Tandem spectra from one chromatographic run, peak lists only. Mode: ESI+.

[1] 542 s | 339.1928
strong (>30%): 339.1922 337.1053
medium (5-30%): 337.2706 287.9930 296.1374 253.0919 184.9387 213.0691 143.1039 299.1601 129.9687 225.0894 297.0743 127.0561 187.1456 319.1879 254.1037 128.9406 288.1517 139.1110 323.2005 243.2119

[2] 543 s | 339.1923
strong (>30%): 339.1927 337.1086 337.2681
medium (5-30%): 337.1848 226.9265 308.3061 195.1382 237.0717 180.1098 296.1866 291.2342 321.2499 204.9347 301.2152 305.2387 131.0828 225.1671 267.9060 303.2219 298.1489 132.9831 157.1331

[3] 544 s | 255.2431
strong (>30%): 255.2419
medium (5-30%): 130.1589 156.1380 183.1217 193.1168 225.1156 134.9804 253.1755 100.0775 173.1277 235.0383 163.1470 195.1382 253.0805 157.1381 173.1617 132.1674 225.1402 239.1754 188.0206 239.1969 219.2104

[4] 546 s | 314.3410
strong (>30%): 314.3378
medium (5-30%): 297.1843 273.1597 140.9456 247.2603 155.1089 270.1976 133.1048 247.0882 271.1406 256.2119 257.1876 259.0933 241.1206 297.2767 292.1383 105.0331 211.1251 265.2512 289.2202 220.1277 244.9281

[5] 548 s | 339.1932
strong (>30%): 339.1935 337.2688 337.1059 323.1969 276.1017 279.1524 157.0982 155.0544 327.1589 277.2121 257.0919 326.0978 329.1417 321.1857 337.1566
medium (5-30%): 279.8744 320.2234 273.2025 150.1304 154.9628 186.9252 258.2003

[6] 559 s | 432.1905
strong (>30%): 432.1927 358.1491
medium (5-30%): 414.1801 330.1583 372.1664 251.1124 404.1658 404.1938 356.1441 314.1235 376.1686 282.1295 187.0867 344.1784 317.1471 344.1401 255.1567 370.1636 278.9727 163.1337 389.1697 283.9778

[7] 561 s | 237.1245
strong (>30%): 237.1240
medium (5-30%): 131.0392 175.0639 111.0146 201.0767 113.0276 168.0925 215.1333 145.0212 203.1221 159.0750 149.0569 166.1424 209.0890 155.0784 173.1015 182.1039 235.1634 160.9959 219.0917 206.1075 115.0067

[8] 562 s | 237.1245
strong (>30%): 237.1229
medium (5-30%): 215.1289 157.0542 219.0925 221.1340 209.0936 113.0267 131.0356 206.1083 183.1168 175.0614 169.1022 207.0810 102.0905 205.1032 103.0600 155.0346 165.0659 174.1557 155.0000 179.0831 221.0322

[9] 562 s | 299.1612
strong (>30%): 299.1610
medium (5-30%): 260.0970 259.2856 271.1702 239.2377 110.9266 282.2749 192.9593 169.1023 209.1654 258.2725 265.2563 279.2455 283.1971 296.9200 149.1299 275.2591 261.1246 161.1374 153.0659 271.2062 257.2556

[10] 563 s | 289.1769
strong (>30%): 289.1758
medium (5-30%): 287.2375 227.1783 173.1381 273.2189 232.1729 254.1676 269.1882 211.0838 216.1830 234.0873 263.0195 176.1178 262.1455 171.9591 186.0147 135.0035 171.1146 185.0943 233.0927 252.9950
weak (<5%): 245.1275

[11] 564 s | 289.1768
strong (>30%): 289.1783
medium (5-30%): 185.0974 179.0110 279.1357 287.3010 117.9514 255.1458 287.2411 132.0872 287.1964 173.1355 171.0850 157.1006 272.1475 221.0351 287.1548
weak (<5%): 159.1126 215.1833 256.0016 135.0798 269.1909 172.1157

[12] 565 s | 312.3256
strong (>30%): 312.3251
medium (5-30%): 310.1889 309.2433 155.0866 307.2237 196.9634 296.2481 130.1616 149.0666 220.9404 193.0532 250.2516 310.1469 248.1153 137.1369 175.9910 249.0253 206.0512 266.0751 123.1120 208.1304 190.9326

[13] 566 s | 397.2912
strong (>30%): 397.2919
medium (5-30%): 356.2136 357.2130 298.2106 310.2073 374.2256 358.2363 183.9845 182.1024 268.0623 243.2057 299.2119 180.1766 296.1968 172.1138 254.2469 295.2351 348.7158 228.1182 346.2377 223.0487 281.1877

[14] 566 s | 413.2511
strong (>30%): 413.2495
medium (5-30%): 280.2074 381.7359 97.0957 223.0220 178.0564 340.2314 373.2032 360.2563 359.1164 269.1322 87.9444 310.2092 298.2013 373.2716 317.2211 350.3045 367.0801 374.1905 389.1988 295.1565 339.1860

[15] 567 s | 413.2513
strong (>30%): 413.2505
medium (5-30%): 356.2138 298.2095 310.2170 380.2403 313.1719 393.2493 309.1768 373.2049 381.0013 167.9945 334.8165 316.9659 189.0918 209.0531 286.2495 294.2408 154.9801 269.1321 411.2317 325.1676 294.1589

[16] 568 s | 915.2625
strong (>30%): 294.2376
medium (5-30%): 295.2416 644.0129 118.0768 491.1229 645.3968 804.1458 190.9271 377.9579 645.0163 911.4005
weak (<5%): 763.5302 623.3572 422.0558 886.0090

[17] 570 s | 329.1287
strong (>30%): 329.1281 327.2287
medium (5-30%): 282.2716 287.0885 138.1409 251.9957 272.1443 157.1006 202.9548 150.1377 226.9084 310.3080 236.9430 327.1879 183.9576 273.1729 207.1067 239.1753 313.2142 158.9244 275.2425 327.3424

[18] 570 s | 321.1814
strong (>30%): 321.1820
medium (5-30%): 304.2311 319.2247 303.2238 301.2210 209.1242 169.0796 319.1928 167.1109 265.2156 156.1343 255.9953 251.0835 218.1656 245.1867 275.1996 109.1001 159.1201 285.2167 189.0419 236.9705 123.1186

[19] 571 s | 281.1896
strong (>30%): 281.1897
medium (5-30%): 211.1111 210.1009 195.0771 238.1377 182.1105 243.2057 160.0378 149.1371 97.1016 152.1464 196.0930 192.0838 207.1185 242.0773 192.9315 197.1283 222.0986 224.1469 229.9434 233.9777 250.1415

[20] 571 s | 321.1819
strong (>30%): 321.1809
medium (5-30%): 303.2330 301.2172 175.1525 319.2767 258.1491 319.2255 297.9599 161.9595 193.1472 204.9956 259.1349 264.2927 285.2214 283.1974 170.1319 156.0920 309.0544 153.1472 112.0234 213.1591 180.9548

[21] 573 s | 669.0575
strong (>30%): 365.1362 366.1367
medium (5-30%): 325.2146 327.2269 367.1418 666.3694 667.0529 669.0517 625.0414 232.1365 326.2125
weak (<5%): 625.0095 177.1102 583.2519 488.0228 661.7231

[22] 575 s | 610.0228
strong (>30%): 610.0212 365.1342
medium (5-30%): 221.1362 177.1106 608.0248 188.1040 133.0849 608.3760 507.2885 353.7545 399.2549 455.2532 429.8221 469.9390 602.6917 606.7292 580.6567 144.0768 384.2400 536.3004 603.0386 147.0421

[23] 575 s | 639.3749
strong (>30%): 639.3714 365.1319 366.1369 133.0864 265.1538 637.2368 144.0768
medium (5-30%): 637.3608 595.6844 595.1213 140.0302 632.0427 469.0291 596.0264 451.2375 452.1333 527.2867 495.2506 582.1971 366.0853 560.9064 596.9500

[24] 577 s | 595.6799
strong (>30%): 595.6849 593.6855
medium (5-30%): 594.0247 551.3201 177.1144 221.1366 407.2049 301.8372 573.6774 537.0521 566.3198 579.3006 165.0980 516.2857 566.0181 332.9473 375.7094 392.2357 509.6013 254.1399 144.0840 166.0922

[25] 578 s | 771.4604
strong (>30%): 771.4559 769.4868
medium (5-30%): 177.1141 365.1330 768.9650 688.1580 146.0953 735.1534 734.3820 121.0647 582.3511 133.0868 247.2321 122.0653 131.0737 165.0913 745.0939 640.9249 265.1590 184.0682 389.9569 287.1728

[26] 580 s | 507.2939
strong (>30%): 507.2963
medium (5-30%): 155.0991 365.1409 133.0871 505.2981 489.0034 478.2726 132.0736 188.1025 333.7215 355.6703 471.7490 127.1504 146.0905 174.0743 217.0530 280.1742 190.0921 211.0752 254.1455 433.9337 371.9158

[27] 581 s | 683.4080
strong (>30%): 365.1355 683.4081
medium (5-30%): 366.1376 655.2773 490.2052 343.2231 367.1368 221.1376 680.9316 338.1081 341.2040 595.2520 207.1469 680.4147 243.0923
weak (<5%): 344.2181 418.1968 211.1475 302.3735 654.0260 673.9332 638.2512

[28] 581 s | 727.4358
strong (>30%): 727.4358
medium (5-30%): 724.9571 133.0858 725.4546 683.4176
weak (<5%): 365.1351 367.2242 265.1649 683.9029 221.1423 383.1074 552.3568 335.2665 144.0776 199.1229 521.4086 723.4643 248.2096 315.1935 381.1106 177.1125 664.3934

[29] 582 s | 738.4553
strong (>30%): 394.3282 735.3730 705.4232
medium (5-30%): 395.3311 365.1348 133.0849 451.2341 166.0860 735.8747 392.3146 705.9192 735.9077 309.1898 415.2554 644.0083 640.4122 402.3073 320.6785 477.7678 734.3697 165.0975 233.0746

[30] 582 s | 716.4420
strong (>30%): 365.1373 716.4514 371.1659 712.3653 713.8702
medium (5-30%): 683.4073 713.3662 683.9091 366.1382 289.1866 712.8654 298.1697 177.1162 184.0693 311.2030 713.9641 378.0808 639.4045 204.1133 144.0773 506.7349 188.1091

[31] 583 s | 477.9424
strong (>30%): 477.9427
medium (5-30%): 365.1293 476.2682 476.3195 475.0225 265.1509 475.3294 439.7154 210.1164 393.0483 435.3153 147.1171 177.1119 140.0798 259.1607 262.1230 386.1934 243.1561 403.2201 405.2065 470.9409 271.1440

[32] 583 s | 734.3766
strong (>30%): 734.3779 394.3283 392.3121
medium (5-30%): 683.9108 395.3314 365.1357 683.3955 691.8820 393.3188 388.2915 644.0108 731.8517 374.9116 694.4172 311.2029 423.8935 133.0773 184.0712 354.0694 680.2717 390.2991 714.4193

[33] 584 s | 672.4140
strong (>30%): 365.1331 672.4137 668.8337
medium (5-30%): 669.3439 366.1350 363.1807 407.2006 670.4250 609.3478 247.2049 341.2104 232.1295 221.1396 399.2514 367.1477 639.3762 639.8744 670.3626 342.2131 207.1355 628.3962 659.2480

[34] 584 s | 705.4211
strong (>30%): 365.1349 705.4222
medium (5-30%): 366.1394 702.9385 703.5592 184.0730 668.3372 661.3923
weak (<5%): 644.0084 662.3922

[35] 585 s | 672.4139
strong (>30%): 672.4203 668.8409 639.3782 291.2303 177.1101 365.1366 639.8799 640.3884 247.2041 144.0805 669.3400 609.3453
medium (5-30%): 669.8363 668.3247 287.1696 341.2028 640.7136 209.1235 133.0864 441.1604 595.3922 208.9323

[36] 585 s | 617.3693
strong (>30%): 617.3657
medium (5-30%): 540.0060 615.3857 341.2130 265.1638 614.6638 121.0735 221.1368 361.8749 455.9843 365.1337 189.0974 544.3270 557.1594 331.1958 573.3376 595.3470 322.9776 124.0767 243.1561 266.1759 421.2138

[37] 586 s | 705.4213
strong (>30%): 705.4193
medium (5-30%): 184.0728 639.3785 408.8883 406.8900 367.0307 341.2085 661.8956 199.1285 642.3671 403.0860 668.8846 221.1358 318.6904 365.1320 513.7883 560.4452 384.2326 659.9279 661.3942 668.3391 678.7516

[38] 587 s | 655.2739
strong (>30%): 655.2770
medium (5-30%): 493.2247 365.1343 327.2183 431.1769 623.2549 177.1118 357.2038 653.3138 131.0714 325.2108 347.0047 268.9919 203.0569 363.9184 649.3112 317.9589 452.1549 624.2621 291.2376 524.1979 617.3696

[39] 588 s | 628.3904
strong (>30%): 327.2299
medium (5-30%): 328.2318 322.9736 325.2143 595.3542 325.9712 595.8522 324.9686 326.2172 323.9786 133.0864 451.2297 625.3589 326.9780 323.2005 558.7879 177.1123 345.2433
weak (<5%): 240.1336 449.2649 327.1157 604.3376

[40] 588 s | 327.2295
strong (>30%): 327.2294
medium (5-30%): 325.2127
weak (<5%): 285.2742 95.0863 165.0054 208.9352 167.0157 211.0693 165.1664 256.0016 104.9332 287.3145 247.1508 277.1807 215.0024 271.1733 267.1776 271.1274 259.0100 303.1753 251.1718 265.0017

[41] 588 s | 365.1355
strong (>30%): 365.1360 327.2323
medium (5-30%): 322.9743 326.2232 323.2016 325.2169 348.2861 345.2327 324.2065 329.7955 355.2086 331.2754 335.6984 349.2698 363.1994 190.9601 159.1151 333.2815 135.0012 270.2238 111.1153 359.2522

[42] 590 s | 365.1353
strong (>30%): 365.1346 327.2238
medium (5-30%): 326.2116 307.2587 95.0514 227.2714 352.1322 327.3677 233.0745 145.9582 323.1993 175.1077 325.2078 331.2537 313.1931 159.0875 356.1545 332.2694 357.8843 230.9011 348.2861 359.8712

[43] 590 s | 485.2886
strong (>30%): 485.2908
medium (5-30%): 463.2632 209.1136 199.1256 482.5822 284.1490 361.2543 276.1612 243.1095 474.3026 240.1120 339.1861 221.1447 482.5516 405.2785 425.0702 483.2783 163.1216 205.1239 408.2849 441.1479 266.0914

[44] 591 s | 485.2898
strong (>30%): 485.2888
medium (5-30%): 344.0012 128.1465 463.9320 180.9592 315.0063 321.1681 449.2947 478.3250 187.1512 203.1109 411.7434 482.9192 173.0754 467.2988 379.2478 254.0568 421.3080 360.1962 369.9994 433.3495 474.2986

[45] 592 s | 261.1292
strong (>30%): 261.1293
medium (5-30%): 207.0954 259.0966 233.1232 191.0235 215.1222 121.9533 223.0697 158.1051 167.9972 215.0317 119.0521 203.0513 259.2927 163.1115 172.1132 193.1059 151.0340 119.0847 216.9182 175.0815 203.1403

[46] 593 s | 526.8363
strong (>30%): 525.2899 335.0316 525.3242 492.7212 254.1487 342.1984 365.1459 518.3296 230.1156 333.7106 177.1120 450.9328 427.2354 296.9681 460.9290 508.2727 524.3158 155.0917 464.9312 410.1854 175.1052 483.1903

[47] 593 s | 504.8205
strong (>30%): 496.3097 503.2867 433.2471 501.9482 155.0966 261.1316 289.1866 433.7514 147.0785 127.1481 471.2304 353.8860 419.2068 463.2291 433.6892 474.1901 358.9583 133.0911 376.9838 403.0541 452.7773 356.1321

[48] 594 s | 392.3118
strong (>30%): 392.3114
medium (5-30%): 340.0039 371.2682 87.0415 235.1237 270.1322 163.0809 348.0138 354.0618 273.9398 291.0847 291.1187 165.9424 338.9991 264.2773 262.9904 288.9800 375.2609 349.0010 390.3008 337.0087 238.9599

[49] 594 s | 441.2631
strong (>30%): 441.2622
medium (5-30%): 135.0058 247.0163 395.2014 146.0844 438.7559 189.0179 381.2306 127.1121 173.0936 134.0985 392.7681 295.1941 285.9802 353.0402 263.0969 291.2342 385.2200 438.3284 315.1827 401.1742 175.0524

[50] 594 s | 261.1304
strong (>30%): 261.1295
medium (5-30%): 242.1547 222.8823 241.0318 214.1599 120.0792 259.2797 217.0470 259.0901 209.1970 198.9599 137.0880 222.1846 162.9234 236.0676 245.2189 191.1719 96.9958 247.1133 203.1448
weak (<5%): 230.1064 243.2150

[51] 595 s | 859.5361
strong (>30%): 859.5363
medium (5-30%): 493.2821 410.2295 178.0511 701.4406 612.8876 507.1424 431.7763 761.3652 345.2570 771.9341 491.3083 525.3558 315.0131 491.9613 749.8496 769.5749 459.2240 660.2139 419.0395 292.3118 287.9997

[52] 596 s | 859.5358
strong (>30%): 859.5333
medium (5-30%): 830.4766 460.2140 664.7883 855.5807 778.1061 603.8065 406.7542 745.8711 498.7516 587.1830 589.9157
weak (<5%): 856.5556 468.8700 616.7712 727.0978 797.1293 816.2003 853.1051 521.8083 622.0462 226.9624

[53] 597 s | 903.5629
strong (>30%): 903.5624
medium (5-30%): 462.9933 608.9425 854.9720 550.2117 586.4502 569.8932 614.4553 420.1809 626.4020 693.4464 330.9748 548.2761 451.2580 335.1990 710.2387 856.4158 858.5021 419.9892 575.3174 576.9416 854.9139

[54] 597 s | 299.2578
strong (>30%): 281.1810 165.9802 263.0033 276.1611 135.0847 225.0386 260.1708 278.1391 146.9980 136.9296 191.1802 148.9136 140.9196 119.0868 199.1452 255.0918 222.1431 283.1802 283.2070 163.1444 203.1902 278.1026

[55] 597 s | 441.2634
strong (>30%): 441.2639
medium (5-30%): 315.1791 276.9852 157.0258 127.0426 221.1357 354.1141 429.3851 438.2400 200.1069 419.2093 162.9005 195.2105 236.2419 240.0255
weak (<5%): 227.1243 371.1483 391.2313 433.3657 291.2273 347.1566 364.9783

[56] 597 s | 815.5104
strong (>30%): 815.5105 184.0722 813.6817
medium (5-30%): 185.0755 146.9794
weak (<5%): 378.9258 186.0853 656.6155 781.4238 487.8338 306.1328 374.8497 636.2277 273.1235 341.0248 623.1287 442.9051 125.0006 282.2733 527.7121 626.3470 681.2683

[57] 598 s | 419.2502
strong (>30%): 419.2519
medium (5-30%): 416.7530 376.2072 416.2356 356.9661 395.0471 125.0607 355.1560 378.7941 417.2732 225.1073 227.1243 385.2199 323.0179 387.1559 342.1871 279.0958 175.0340 200.0984 306.1328 325.2142 417.7489

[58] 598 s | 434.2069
strong (>30%): 434.2064 404.1605 405.1644
medium (5-30%): 344.1412 387.1468 374.1907 419.1795 386.1467 375.1002 238.1054 277.0945 389.1296 360.1666 266.9458 184.0790 279.1091 157.1031 203.1816 361.1779 362.1740 203.1220 223.0844

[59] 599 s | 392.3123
strong (>30%): 392.3145
medium (5-30%): 349.0031 264.2667 359.1012 326.2127 275.0377 135.0011 371.7658 308.9878 315.2391 358.0197 390.2934 236.1654 312.1785 370.0257 338.2007 133.0129 335.2535 233.0644 259.0900 337.2644 124.0124

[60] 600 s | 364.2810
strong (>30%): 364.2832
medium (5-30%): 325.2132 287.2369 323.1923 281.0008 321.2249 205.1580 215.9869 207.2127 267.0044 305.0092 196.0902 240.1212 317.1927 232.1032 137.0950 253.1565 289.9416 345.2422 362.3509 202.9066 218.0891

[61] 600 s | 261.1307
strong (>30%): 261.1285
medium (5-30%): 134.0110 259.1017 190.0591 258.2810 203.1362 249.1478 240.2723 243.0660 165.9834 203.1845 147.1194 151.1489 214.9353 178.8886 150.9753 259.2759

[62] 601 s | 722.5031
strong (>30%): 722.5010 705.4846 327.2319 247.2071 166.0885 638.4636 366.9238 421.3117 268.9853 660.8174 418.2372 513.2244 210.1163 383.2616 420.2584 632.8489 657.3431 133.0864 513.3146
medium (5-30%): 300.9320 328.2327 139.1087

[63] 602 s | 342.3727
strong (>30%): 342.3715
medium (5-30%): 264.2652 306.2732 324.2902 163.0784 332.2108 187.0967 253.2706 220.9643 265.8676 157.1057 340.1913 156.1369 232.1094 299.2084 97.9901 140.9386 324.3233 333.7070 212.2363 184.9469 303.1077

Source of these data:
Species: Streptococcus pneumoniae
Mass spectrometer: maXis
Preparation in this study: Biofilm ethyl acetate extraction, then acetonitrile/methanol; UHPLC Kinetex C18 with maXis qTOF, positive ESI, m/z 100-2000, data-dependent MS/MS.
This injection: material: biofilm extract
Dataset: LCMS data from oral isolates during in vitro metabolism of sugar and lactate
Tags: oral bacteria
Accession: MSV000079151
